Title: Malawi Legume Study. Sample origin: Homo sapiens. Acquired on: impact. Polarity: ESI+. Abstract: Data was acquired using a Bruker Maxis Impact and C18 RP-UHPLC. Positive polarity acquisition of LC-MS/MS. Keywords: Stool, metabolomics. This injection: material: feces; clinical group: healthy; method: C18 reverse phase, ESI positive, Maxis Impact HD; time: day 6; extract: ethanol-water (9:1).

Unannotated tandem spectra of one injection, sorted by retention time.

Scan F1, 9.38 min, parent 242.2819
m/z (Th): 82.944,85.104,97.105,106.953,159.090,175.953,184.873,242.281
Abund: 5,6,9,4,5,6,7,100

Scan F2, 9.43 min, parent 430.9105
m/z (Th): 90.979,123.114,158.923,158.965,159.967,165.090,167.074,200.123,202.065,205.105,208.889,226.918,226.950,227.944,232.152,252.880,271.146,288.282,294.938,303.218,318.880,319.053,364.889,365.151,424.164,429.208,429.312,429.373
Abund: 40,6,9,45,5,5,6,5,4,6,5,6,100,5,8,5,7,5,12,5,4,6,4,4,5,7,15,19

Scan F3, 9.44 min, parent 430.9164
m/z (Th): 90.978,92.976,143.081,158.961,163.109,165.096,166.080,174.008,190.018,191.006,193.095,200.861,206.198,226.916,226.950,227.955,258.887,291.108,336.319,338.307,348.934,362.940,388.838,393.895,428.250,429.292,429.319,429.380
Abund: 37,6,7,11,6,7,10,6,6,5,5,5,10,10,100,8,4,6,5,8,5,5,5,9,8,16,25,21

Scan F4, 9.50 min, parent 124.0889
m/z (Th): 82.068,83.062,83.072,97.064,122.086,124.087
Abund: 1,2,2,1,1,100

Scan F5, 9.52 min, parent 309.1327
m/z (Th): 87.982,90.979,101.058,131.159,169.050,169.131,174.020,243.940,250.101,264.230,265.214,302.175
Abund: 76,86,68,51,57,92,59,46,49,81,43,100

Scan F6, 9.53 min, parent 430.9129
m/z (Th): 90.978,121.104,137.060,158.962,163.109,165.092,166.095,177.089,177.133,191.104,193.121,205.118,216.918,226.949,227.956,294.939,429.273,429.319,429.375
Abund: 15,3,3,13,10,15,4,4,3,6,3,6,4,100,3,4,4,10,37

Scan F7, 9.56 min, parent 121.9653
m/z (Th): 121.966,122.072,122.091
Abund: 100,9,13

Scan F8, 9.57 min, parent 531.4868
m/z (Th): 83.087,90.979,158.850,158.938,158.964,159.966,165.127,177.131,184.895,190.922,226.949,265.120,295.054,302.205,303.223,338.106,352.790,361.171,364.978,429.264,462.936,466.769,488.969,489.333,489.806,529.398,529.436,531.485
Abund: 2,12,4,2,14,2,3,2,5,2,59,2,2,3,3,2,3,2,2,2,2,2,5,2,3,3,3,100

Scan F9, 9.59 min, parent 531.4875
m/z (Th): 80.944,90.978,148.906,158.964,182.905,226.226,226.916,226.949,227.102,258.905,294.932,362.931,406.203,420.790,421.875,426.798,460.714,529.412,531.485
Abund: 2,9,2,16,2,2,3,53,2,2,4,4,2,2,2,2,2,2,100

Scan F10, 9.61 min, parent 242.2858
m/z (Th): 85.104,90.971,99.116,107.966,145.071,158.962,196.977,215.087
Abund: 75,100,71,82,61,100,82,68

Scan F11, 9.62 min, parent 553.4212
m/z (Th): 90.979,158.966,163.010,216.910,226.951,273.178,298.343,299.352,325.214,326.233,550.630,551.432,551.630,553.421
Abund: 5,4,3,4,4,7,11,5,7,5,100,4,47,15

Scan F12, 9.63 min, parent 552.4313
m/z (Th): 143.088,157.101,158.967,216.919,226.946,298.344,418.995,460.373,550.515,550.628
Abund: 5,5,5,4,4,13,3,4,3,100

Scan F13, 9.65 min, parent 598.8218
m/z (Th): 90.976,158.964,177.113,190.900,200.954,213.983,226.951,235.172,260.929,294.933,309.146,324.877,326.933,341.210,355.081,362.927,368.964,392.787,417.011,430.911,430.994,432.810,444.742,464.957,467.951,573.375,595.438,596.569
Abund: 17,43,4,6,15,6,100,9,4,4,4,5,5,4,7,10,5,4,6,10,4,6,5,7,5,5,5,7

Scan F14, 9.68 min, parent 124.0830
m/z (Th): 83.064,84.049,96.083,102.958,124.087
Abund: 3,1,1,1,100

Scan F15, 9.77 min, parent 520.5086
m/z (Th): 80.951,90.981,137.133,174.906,211.102,216.868,216.925,218.919,226.949,249.029,252.271,255.002,264.268,265.266,270.316,282.278,283.137,284.974,290.239,315.198,317.215,393.988,433.867,478.011,517.343,518.309,518.380,518.474
Abund: 6,22,8,6,8,8,26,16,20,6,7,8,100,13,7,14,7,6,7,6,7,7,7,6,11,7,7,16

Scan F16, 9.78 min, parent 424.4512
m/z (Th): 82.947,90.978,158.960,182.897,186.998,187.992,191.898,197.073,200.194,208.909,209.148,216.920,242.837,254.949,258.880,267.069,273.970,285.287,285.802,288.935,291.304,354.903,357.128,380.997,421.234,422.251,422.436,424.452
Abund: 10,48,4,4,6,4,4,5,9,5,5,4,4,5,7,5,5,7,5,5,5,4,5,4,7,9,6,100

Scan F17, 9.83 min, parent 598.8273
m/z (Th): 90.979,132.991,155.962,158.963,190.915,226.950,227.951,258.898,266.978,277.128,290.884,293.206,294.935,311.292,326.883,333.088,340.021,362.924,363.924,364.958,391.983,427.793,432.915,472.839,529.069,530.874,595.399,595.492
Abund: 36,5,6,44,7,100,7,7,6,7,5,5,29,5,5,6,5,32,12,8,8,6,7,7,7,6,9,10

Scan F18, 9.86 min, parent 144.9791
m/z (Th): 121.967,131.963,144.982
Abund: 100,10,27

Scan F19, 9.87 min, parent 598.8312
m/z (Th): 90.979,92.980,156.019,158.962,195.972,200.951,215.146,226.950,227.952,264.967,280.988,294.936,296.943,324.004,325.148,328.913,359.219,360.918,362.868,362.923,394.940,430.911,459.122,465.229,595.363,596.383,596.654,597.264
Abund: 11,4,4,27,4,14,6,100,3,3,5,14,4,5,5,6,5,4,6,17,4,10,5,4,4,9,4,4

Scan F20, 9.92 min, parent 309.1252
m/z (Th): 80.947,90.975,91.980,106.952,151.985,175.032,184.889,190.994,229.133,242.853,284.020,290.171,306.708,307.144,307.273
Abund: 53,72,49,60,47,44,47,100,40,47,72,37,67,63,47

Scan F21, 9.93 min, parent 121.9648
m/z (Th): 121.087,121.945,121.967,122.070,122.098
Abund: 5,7,100,4,30

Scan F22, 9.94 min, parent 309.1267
m/z (Th): 172.047,172.979,174.016,175.022,185.884,241.038,242.923,243.956,265.093,307.142,309.128
Abund: 11,6,5,6,5,5,6,8,7,10,100

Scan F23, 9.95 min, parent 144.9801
m/z (Th): 121.966,123.964,131.962,144.983
Abund: 100,5,11,14

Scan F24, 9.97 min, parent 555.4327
m/z (Th): 87.046,90.974,158.965,216.917,218.919,273.179,274.191,284.954,301.206,327.223,349.186,352.893,370.947,416.984,420.440,420.887,488.775,520.512,535.521,546.458,551.624,552.362,552.539,552.633,553.337,553.600,553.848,555.436
Abund: 7,15,15,15,13,11,13,16,10,36,7,17,7,7,8,9,8,7,9,7,16,15,8,42,28,8,11,100

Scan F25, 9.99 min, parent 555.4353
m/z (Th): 80.950,90.976,158.960,173.948,198.985,200.940,216.919,218.917,226.950,236.993,273.179,278.287,299.193,301.212,327.222,328.228,351.192,352.898,353.034,354.890,419.992,535.549,552.464,552.644,553.350,553.643,553.842,555.435
Abund: 4,4,5,3,3,3,6,5,9,4,8,4,7,4,15,3,3,10,4,6,3,3,3,11,17,6,5,100

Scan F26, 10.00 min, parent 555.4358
m/z (Th): 80.946,177.026,216.926,218.915,252.964,272.329,273.179,274.182,291.195,299.194,301.208,302.208,302.823,305.939,327.224,352.895,353.031,420.792,422.963,514.378,531.942,552.550,552.585,552.635,553.297,553.354,553.837,555.439
Abund: 3,4,3,5,4,4,19,5,3,13,7,3,3,3,30,3,3,4,3,3,3,6,4,13,3,11,4,100

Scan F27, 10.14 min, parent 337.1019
m/z (Th): 165.047,203.030,224.973,263.129,270.115,271.121,285.982,287.008,335.220,337.103
Abund: 5,4,4,4,4,4,4,5,4,100

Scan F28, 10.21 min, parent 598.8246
m/z (Th): 90.977,120.987,158.964,159.967,161.020,180.029,187.906,199.993,225.978,226.951,228.956,235.964,256.056,294.938,324.956,334.935,339.089,362.925,363.927,378.916,386.973,425.215,430.913,431.850,511.292,552.966,595.629,596.588
Abund: 11,5,88,5,5,6,5,7,5,100,5,5,5,16,4,5,5,46,5,6,4,5,24,7,5,7,5,5

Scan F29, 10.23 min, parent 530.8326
m/z (Th): 90.979,158.965,191.065,226.890,226.950,227.955,228.950,362.931
Abund: 13,14,4,4,100,6,5,5

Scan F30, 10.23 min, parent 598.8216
m/z (Th): 90.978,132.984,140.067,158.962,212.042,226.950,227.946,266.026,277.713,292.961,294.946,295.879,296.221,298.985,300.284,300.959,317.206,328.313,352.899,362.921,382.900,390.966,430.921,463.818,485.325,504.926,505.696,596.384
Abund: 39,7,5,31,8,100,5,6,5,11,5,5,7,5,5,5,8,5,5,47,5,7,15,6,6,8,6,5

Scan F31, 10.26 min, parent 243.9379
m/z (Th): 94.068,107.968,146.101,158.965,175.949,199.106,212.807,236.131,242.282
Abund: 9,27,11,6,12,7,13,11,100

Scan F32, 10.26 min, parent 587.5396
m/z (Th): 90.981,147.118,158.962,190.166,199.030,200.950,216.914,218.901,226.950,227.934,231.060,251.005,258.915,281.904,324.195,338.984,352.892,353.685,354.887,381.266,417.967,420.885,422.969,470.936,506.955,522.979,584.435,587.546
Abund: 7,8,5,6,4,4,10,5,7,5,5,4,7,5,4,4,5,4,4,4,6,6,6,4,4,4,5,100

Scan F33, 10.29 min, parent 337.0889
m/z (Th): 90.972,100.076,112.084,123.048,135.000,136.003,204.000,241.223,266.975,272.098,291.153,335.223
Abund: 61,44,64,69,64,75,69,47,44,100,44,50

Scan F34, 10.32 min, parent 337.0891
m/z (Th): 132.980,134.983,135.004,139.037,158.961,182.959,190.895,199.031,200.947,203.053,209.908,217.121,226.957,252.849,266.063,270.207,271.084,289.090,321.020
Abund: 32,35,100,42,77,44,30,35,35,56,32,40,63,82,37,35,35,37,51

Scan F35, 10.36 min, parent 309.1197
m/z (Th): 90.978,107.968,141.159,172.949,172.975,175.011,190.057,226.954,240.967,243.944,252.870,267.973,268.303,307.158
Abund: 33,48,41,35,40,25,32,30,30,30,29,29,35,100

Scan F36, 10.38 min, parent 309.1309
m/z (Th): 90.982,139.151,167.175,171.039,173.971,179.079,264.926,307.144,307.205,309.129
Abund: 8,8,11,12,10,7,6,7,8,100

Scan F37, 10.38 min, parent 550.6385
m/z (Th): 90.979,158.961,179.141,225.930,226.949,236.237,255.187,267.170,268.301,275.100,285.111,298.316,298.345,309.217,348.973,385.978,387.011,406.305,413.880,414.995,468.978,475.523,480.980,483.009,536.555,545.304,548.350,548.766
Abund: 16,16,15,17,37,12,21,12,12,12,12,13,100,14,14,15,12,25,17,15,12,19,13,17,15,12,16,14

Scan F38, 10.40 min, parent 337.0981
m/z (Th): 90.979,135.002,169.006,203.022,227.953,239.088,268.955,268.990,322.319,334.958,335.220,337.101
Abund: 8,12,5,4,3,4,4,5,6,4,4,100

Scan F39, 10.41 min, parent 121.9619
m/z (Th): 77.098,98.874,121.966
Abund: 9,5,100

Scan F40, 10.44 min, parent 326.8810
m/z (Th): 80.953,90.979,158.963,159.964,190.016,190.900,190.971,216.929,238.871,251.123,258.993,261.893,284.971,286.989,325.059,325.137
Abund: 4,100,43,4,4,6,13,3,5,3,4,6,4,5,4,5

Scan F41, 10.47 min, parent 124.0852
m/z (Th): 83.064,84.059,106.094,107.061,124.087
Abund: 2,1,2,1,100

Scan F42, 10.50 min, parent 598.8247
m/z (Th): 90.978,120.986,156.990,158.927,158.963,162.983,200.954,226.900,226.950,256.968,287.159,294.939,341.013,362.927,368.946,382.968,395.088,415.071,429.966,430.909,460.970,462.862,468.231,532.962,533.005,553.977,596.388,596.515
Abund: 5,12,7,6,46,7,5,6,100,6,6,36,8,34,6,6,7,7,6,9,10,6,6,6,7,6,9,7

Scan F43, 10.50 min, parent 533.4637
m/z (Th): 90.978,158.965,200.951,226.950,227.928,227.954,229.956,243.005,243.938,263.164,270.989,282.278,283.277,299.300,332.965,336.924,337.241,362.908,463.196,472.937,484.933,491.011,493.012,530.531,531.344,531.388,531.446,531.479
Abund: 22,25,8,100,7,7,4,4,7,4,5,16,4,5,4,4,4,5,4,4,4,4,4,5,6,12,6,4
